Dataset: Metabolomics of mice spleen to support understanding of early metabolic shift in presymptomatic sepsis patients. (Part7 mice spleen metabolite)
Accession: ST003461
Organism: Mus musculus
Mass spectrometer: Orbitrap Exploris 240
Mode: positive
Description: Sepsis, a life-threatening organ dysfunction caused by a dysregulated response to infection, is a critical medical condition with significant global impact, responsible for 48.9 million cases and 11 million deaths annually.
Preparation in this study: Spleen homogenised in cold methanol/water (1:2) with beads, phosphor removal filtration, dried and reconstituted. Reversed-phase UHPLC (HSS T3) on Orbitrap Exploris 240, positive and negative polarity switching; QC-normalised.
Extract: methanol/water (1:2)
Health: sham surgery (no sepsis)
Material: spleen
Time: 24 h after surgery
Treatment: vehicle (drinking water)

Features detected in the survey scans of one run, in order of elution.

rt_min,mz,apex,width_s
4.71,630.991,2.7e5,5
4.72,795.447,2.1e6,3
4.72,642.333,1.1e6,5
4.72,706.765,5.9e5,3
4.72,124.052,5.2e5,3
4.72,630.876,5.0e5,3
4.72,398.227,4.8e5,2
4.72,706.065,4.5e5,3
4.72,548.607,4.4e5,3
4.72,607.180,2.9e5,3
4.73,706.265,1.6e6,3
4.73,706.365,1.5e6,4
4.73,642.242,1.4e6,3
4.73,695.624,1.4e6,3
4.73,695.824,1.3e6,3
4.73,706.165,1.3e6,4
4.73,719.070,1.2e6,3
4.73,706.466,1.1e6,4
4.73,642.151,1.1e6,4
4.73,696.025,1.1e6,3
4.73,580.022,1.0e6,3
4.73,579.854,9.6e5,3
4.73,784.738,9.3e5,3
4.73,715.247,9.1e5,3
4.73,642.060,8.9e5,4
4.73,645.421,8.6e5,3
4.73,719.271,8.4e5,3
4.73,869.277,7.5e5,3
4.73,653.884,7.4e5,3
4.73,784.515,7.3e5,3
4.73,706.565,7.3e5,5
4.73,695.422,7.1e5,3
4.73,654.066,7.1e5,3
4.73,642.424,6.6e5,4
4.73,715.134,5.8e5,5
4.73,696.225,5.5e5,3
4.73,643.723,5.4e5,4
4.73,715.024,5.2e5,3
4.73,641.968,5.2e5,3
4.73,642.516,5.1e5,3
